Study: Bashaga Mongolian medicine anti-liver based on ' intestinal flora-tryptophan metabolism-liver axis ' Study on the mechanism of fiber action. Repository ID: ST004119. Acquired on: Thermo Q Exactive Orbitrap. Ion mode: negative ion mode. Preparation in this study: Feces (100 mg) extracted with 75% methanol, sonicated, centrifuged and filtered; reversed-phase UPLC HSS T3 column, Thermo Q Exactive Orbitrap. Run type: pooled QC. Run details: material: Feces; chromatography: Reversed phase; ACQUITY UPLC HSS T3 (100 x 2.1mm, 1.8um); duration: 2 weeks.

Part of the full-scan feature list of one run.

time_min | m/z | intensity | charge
7.74 | 231.9311 | 2.7e5 | -
7.74 | 683.3850 | 2.6e5 | 1
7.74 | 536.2080 | 2.5e5 | -
7.74 | 197.8890 | 2.2e5 | -
7.74 | 187.9409 | 2.0e5 | -
7.74 | 215.8679 | 7.0e4 | -
7.74 | 155.8960 | 5.6e4 | -
7.74 | 564.3322 | 5.3e4 | -
7.74 | 447.3478 | 4.5e4 | -
7.74 | 138.9056 | 3.9e4 | -
7.74 | 277.1444 | 3.7e4 | -
7.74 | 241.9111 | 3.1e4 | -
7.74 | 521.2935 | 2.8e4 | -
7.78 | 349.8669 | 1.4e5 | -
7.78 | 338.8586 | 1.2e5 | -
7.78 | 495.3154 | 1.1e5 | -
7.78 | 209.9484 | 9.3e4 | -
7.78 | 329.2155 | 9.3e4 | -
7.78 | 489.3583 | 7.4e4 | 1
7.78 | 493.3532 | 5.6e4 | -
7.78 | 340.8356 | 3.4e4 | -
7.78 | 251.8456 | 3.2e4 | -
7.78 | 513.2864 | 3.0e4 | -
7.78 | 197.9096 | 2.7e4 | -
7.78 | 556.7187 | 2.6e4 | -
7.81 | 467.2971 | 4.0e5 | -
7.81 | 455.2415 | 2.8e5 | -
7.81 | 243.1962 | 2.2e5 | -
7.81 | 271.2279 | 2.1e5 | -
7.81 | 506.3238 | 2.0e5 | -
7.81 | 556.3172 | 1.9e5 | -
7.81 | 634.3329 | 1.8e5 | -
7.81 | 503.3378 | 1.7e5 | 1
7.81 | 638.2757 | 1.7e5 | -
7.81 | 335.2590 | 1.5e5 | -
7.81 | 666.2706 | 1.5e5 | -
7.81 | 712.2762 | 1.0e5 | -
7.81 | 187.9279 | 9.1e4 | -
7.81 | 371.1527 | 8.7e4 | -
7.81 | 568.2174 | 7.0e4 | -
7.81 | 511.2678 | 6.0e4 | -
7.81 | 558.3141 | 5.1e4 | -
7.81 | 381.2647 | 3.9e4 | -
7.81 | 122.0235 | 3.0e4 | -
7.81 | 485.2900 | 2.7e4 | -
7.81 | 462.3306 | 2.6e4 | -
7.81 | 310.8643 | 2.4e4 | -
7.85 | 595.2884 | 1.7e5 | 1
7.85 | 419.2801 | 1.1e5 | -
7.85 | 437.3117 | 9.9e4 | -
7.85 | 602.1790 | 8.8e4 | -
7.85 | 550.3852 | 4.7e4 | -
7.85 | 293.2486 | 4.7e4 | -
7.85 | 624.4548 | 4.5e4 | -
7.85 | 622.4391 | 3.1e4 | -
7.85 | 226.8292 | 2.3e4 | -
7.89 | 561.3274 | 3.1e5 | -
7.89 | 493.3011 | 2.2e5 | -
7.89 | 526.3515 | 1.6e5 | -
7.89 | 524.3348 | 1.5e5 | -
7.89 | 366.2106 | 9.6e4 | -
7.89 | 361.2383 | 8.5e4 | -
7.89 | 385.2370 | 5.9e4 | -
7.89 | 439.2155 | 5.0e4 | -
7.89 | 713.3945 | 4.8e4 | -
7.92 | 373.2381 | 2.6e5 | -
7.92 | 405.3007 | 2.3e5 | 1
7.92 | 399.2538 | 1.3e5 | -
7.92 | 557.2724 | 1.1e5 | -
7.92 | 265.2172 | 9.4e4 | -
7.92 | 463.3428 | 8.3e4 | -
7.92 | 454.0538 | 5.7e4 | -
7.92 | 456.0509 | 4.7e4 | -
7.92 | 443.3165 | 2.9e4 | -
7.96 | 471.3477 | 2.5e5 | -
7.96 | 655.4779 | 4.5e4 | -
7.99 | 158.9775 | 2.4e4 | -
8.03 | 453.3008 | 3.9e5 | -
8.03 | 375.2539 | 3.7e5 | 1
8.03 | 566.2184 | 1.9e5 | 1
8.03 | 534.2812 | 1.7e5 | -
8.03 | 331.2310 | 1.4e5 | -
8.03 | 414.1579 | 1.3e5 | -
8.03 | 396.1602 | 1.0e5 | -
8.03 | 551.2713 | 1.0e5 | -
8.03 | 352.1711 | 7.5e4 | -
8.03 | 177.8438 | 7.4e4 | -
8.03 | 298.7332 | 6.4e4 | -
8.03 | 426.1024 | 5.1e4 | -
8.03 | 562.0893 | 4.9e4 | -
8.03 | 179.8409 | 4.9e4 | -
8.03 | 418.1393 | 4.6e4 | -
8.03 | 237.0612 | 4.1e4 | -
8.03 | 611.0849 | 2.5e4 | -
8.07 | 422.1082 | 5.3e5 | 1
8.07 | 543.0982 | 3.6e5 | 1
8.07 | 458.0849 | 2.8e5 | 1
8.07 | 442.1658 | 2.3e5 | 1
8.07 | 380.1658 | 2.1e5 | 1
8.07 | 465.1555 | 2.0e5 | 1
8.07 | 416.1429 | 1.5e5 | -
8.07 | 255.1962 | 1.5e5 | -
8.07 | 440.1497 | 1.4e5 | -
8.07 | 497.0932 | 1.4e5 | 1
8.07 | 432.1368 | 1.3e5 | -
8.07 | 464.3150 | 1.3e5 | 1
8.07 | 449.1271 | 1.3e5 | -
8.07 | 438.1711 | 1.2e5 | 1
8.07 | 395.1729 | 1.2e5 | -
8.07 | 560.0877 | 1.2e5 | -
8.07 | 473.3270 | 1.2e5 | -
8.07 | 482.1457 | 1.2e5 | -
8.07 | 433.2179 | 1.1e5 | -
8.07 | 445.1738 | 1.1e5 | -
8.07 | 429.3005 | 1.1e5 | -
8.07 | 462.0789 | 1.0e5 | -
8.07 | 485.3268 | 9.7e4 | -
8.07 | 459.1559 | 8.8e4 | -
8.07 | 520.3749 | 6.8e4 | -
8.07 | 541.1023 | 6.4e4 | -
8.07 | 479.1545 | 6.3e4 | -
8.07 | 401.1636 | 6.0e4 | -
8.07 | 550.0598 | 5.8e4 | -
8.07 | 434.1339 | 5.8e4 | -
8.07 | 451.1237 | 5.3e4 | -
8.07 | 533.0694 | 4.9e4 | -
8.07 | 479.2826 | 3.5e4 | -
8.10 | 293.2121 | 3.6e5 | 1
8.10 | 577.0779 | 9.1e4 | -
8.10 | 343.2288 | 4.4e4 | -
8.14 | 455.2412 | 5.0e5 | 1
8.14 | 567.3528 | 4.3e5 | 1
8.14 | 281.1579 | 2.7e5 | -
8.14 | 601.4105 | 2.3e5 | -
8.14 | 340.8542 | 5.6e4 | -
8.14 | 461.3635 | 5.1e4 | -
8.14 | 120.8973 | 5.1e4 | -
8.14 | 232.9313 | 4.3e4 | -
8.14 | 433.2953 | 4.1e4 | -
8.14 | 459.3478 | 4.0e4 | -
8.14 | 689.0271 | 3.8e4 | -
8.14 | 489.3219 | 3.3e4 | -
8.14 | 129.0544 | 2.9e4 | -
8.14 | 217.8773 | 2.5e4 | -
8.17 | 451.3427 | 1.5e5 | 1
8.17 | 499.3635 | 9.1e4 | 1
8.17 | 596.1926 | 8.5e4 | -
8.17 | 513.2522 | 7.0e4 | -
8.17 | 410.3272 | 6.4e4 | -
8.17 | 363.2748 | 6.4e4 | -
8.17 | 518.2497 | 6.3e4 | -
8.17 | 709.4004 | 5.1e4 | -
8.17 | 511.3088 | 4.6e4 | -
8.17 | 481.2593 | 4.3e4 | -
8.17 | 116.9312 | 3.5e4 | -
8.21 | 554.3457 | 3.4e5 | -
8.21 | 297.7330 | 3.1e5 | -
8.21 | 106.0397 | 3.1e5 | -
8.21 | 295.7360 | 2.7e5 | 1
8.21 | 568.2172 | 2.0e5 | 1
8.21 | 606.1911 | 1.9e5 | -
8.21 | 604.1944 | 1.9e5 | -
8.21 | 299.7300 | 1.7e5 | -
8.21 | 329.2152 | 1.1e5 | -
8.21 | 595.2367 | 1.1e5 | -
8.21 | 209.9483 | 1.0e5 | -
8.21 | 258.9156 | 8.7e4 | -
8.21 | 219.8448 | 7.2e4 | -
8.21 | 241.7931 | 6.7e4 | -
8.21 | 453.3221 | 6.2e4 | -
8.21 | 279.7668 | 3.0e4 | -
8.21 | 524.3672 | 2.9e4 | -
8.21 | 390.8703 | 2.6e4 | -
8.21 | 341.8359 | 2.6e4 | -
8.21 | 102.9320 | 2.3e4 | -
8.21 | 197.7978 | 2.3e4 | -
8.25 | 475.3272 | 3.0e5 | -
8.25 | 592.3616 | 1.9e5 | -
8.25 | 337.2384 | 1.5e5 | -
8.25 | 450.2987 | 7.6e4 | -
8.25 | 622.2546 | 7.0e4 | -
8.25 | 683.3853 | 6.3e4 | -
8.25 | 244.8965 | 6.2e4 | -
8.25 | 362.7832 | 6.1e4 | -
8.25 | 576.2033 | 5.6e4 | -
8.25 | 605.2649 | 5.6e4 | -
8.25 | 578.2459 | 5.6e4 | -
8.25 | 544.2652 | 5.5e4 | -
8.25 | 472.8333 | 5.3e4 | -
8.25 | 398.2907 | 4.6e4 | -
8.25 | 404.8458 | 4.5e4 | -
8.25 | 495.2781 | 3.9e4 | -
8.25 | 197.9055 | 3.8e4 | -
8.25 | 120.8973 | 3.7e4 | -
8.25 | 245.9031 | 3.7e4 | -
8.25 | 301.7273 | 3.4e4 | -
8.25 | 394.8903 | 3.1e4 | -
8.25 | 489.8234 | 2.8e4 | -
8.25 | 227.8939 | 2.8e4 | -
8.25 | 257.8562 | 2.2e4 | -
